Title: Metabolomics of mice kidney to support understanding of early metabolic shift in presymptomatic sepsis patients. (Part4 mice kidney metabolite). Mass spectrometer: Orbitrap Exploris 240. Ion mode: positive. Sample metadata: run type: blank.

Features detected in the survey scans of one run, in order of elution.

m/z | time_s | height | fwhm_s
437.162 | 331 | 1.1e5 | 4
315.064 | 331 | 1.0e5 | 3
272.066 | 331 | 8.0e4 | 4
278.057 | 331 | 6.6e4 | 3
82.071 | 331 | 6.5e4 | 3
90.055 | 331 | 6.4e4 | 182
264.032 | 331 | 5.6e4 | 5
558.342 | 331 | 5.0e5 | 3
679.851 | 331 | 4.8e5 | 3
623.255 | 331 | 4.5e5 | 3
175.134 | 331 | 4.5e5 | 3
138.093 | 331 | 4.3e5 | 3
479.763 | 331 | 3.7e5 | 3
698.325 | 331 | 3.6e5 | 3
687.334 | 331 | 3.6e5 | 3
595.289 | 331 | 3.5e5 | 3
109.092 | 331 | 3.4e5 | 3
195.112 | 331 | 3.4e5 | 3
804.367 | 331 | 3.2e5 | 3
974.490 | 331 | 3.2e5 | 3
679.349 | 331 | 3.0e5 | 3
611.262 | 331 | 2.9e5 | 3
709.317 | 331 | 2.9e5 | 3
822.344 | 331 | 2.8e5 | 3
800.358 | 331 | 2.8e5 | 3
792.875 | 331 | 2.7e5 | 3
423.167 | 331 | 2.7e5 | 3
973.485 | 331 | 2.7e5 | 3
627.733 | 331 | 2.6e5 | 3
446.182 | 331 | 2.3e5 | 3
811.353 | 331 | 2.2e5 | 3
113.087 | 331 | 2.1e5 | 3
745.429 | 331 | 2.1e5 | 3
400.178 | 331 | 2.0e5 | 3
155.097 | 331 | 1.8e5 | 3
627.233 | 331 | 1.7e5 | 3
447.189 | 331 | 1.7e5 | 3
794.877 | 331 | 1.7e5 | 3
917.892 | 331 | 1.7e5 | 3
906.900 | 331 | 1.6e5 | 3
622.756 | 331 | 1.5e5 | 3
714.295 | 331 | 1.5e5 | 3
768.418 | 331 | 1.5e5 | 3
674.239 | 331 | 1.4e5 | 3
218.100 | 331 | 1.4e5 | 3
385.213 | 331 | 1.3e5 | 3
603.776 | 331 | 1.2e5 | 3
720.809 | 331 | 1.2e5 | 3
584.298 | 331 | 1.2e5 | 3
212.092 | 331 | 1.1e5 | 3
98.099 | 331 | 1.0e5 | 3
112.081 | 331 | 9.6e4 | 3
914.382 | 331 | 9.2e4 | 3
305.080 | 331 | 8.9e4 | 3
858.310 | 331 | 7.6e4 | 3
228.232 | 331 | 6.9e4 | 9
468.164 | 331 | 6.7e4 | 3
432.203 | 331 | 5.0e4 | 3
172.124 | 332 | 2.6e5 | 3
273.055 | 332 | 1.2e5 | 3
391.997 | 332 | 7.7e4 | 5
132.102 | 332 | 7.6e4 | 342
391.013 | 332 | 6.1e4 | 5
406.012 | 332 | 4.9e4 | 5
405.005 | 332 | 4.7e4 | 5
122.009 | 332 | 4.6e4 | 84
569.097 | 333 | 5.6e4 | 4
265.079 | 333 | 1.1e5 | 3
127.050 | 333 | 4.3e4 | 3
209.102 | 334 | 2.7e5 | 4
163.096 | 334 | 7.3e4 | 3
231.084 | 334 | 7.1e4 | 3
191.091 | 334 | 5.7e4 | 3
268.104 | 334 | 3.4e4 | 15
146.938 | 334 | 2.4e4 | 33
208.133 | 335 | 2.7e5 | 5
247.115 | 335 | 7.4e4 | 4
236.128 | 335 | 4.7e4 | 55
114.066 | 336 | 1.0e5 | 6
118.943 | 336 | 2.9e4 | 64
122.096 | 336 | 2.7e4 | 73
222.149 | 337 | 2.2e5 | 4
241.155 | 337 | 5.7e4 | 6
203.223 | 337 | 2.4e4 | 19
264.159 | 338 | 1.1e5 | 4
238.144 | 338 | 4.5e4 | 16
295.891 | 338 | 3.4e4 | 44
100.076 | 339 | 1.7e5 | 123
100.112 | 339 | 1.0e5 | 172
136.112 | 339 | 7.4e4 | 13
79.956 | 339 | 5.4e4 | 41
128.143 | 339 | 5.0e4 | 7
149.081 | 339 | 4.0e4 | 78
318.792 | 339 | 3.7e4 | 66
336.803 | 339 | 2.6e4 | 45
271.227 | 339 | 2.4e4 | 34
302.196 | 340 | 1.2e5 | 3
282.883 | 340 | 6.6e4 | 92
112.050 | 340 | 2.9e4 | 60
96.982 | 340 | 2.4e4 | 33
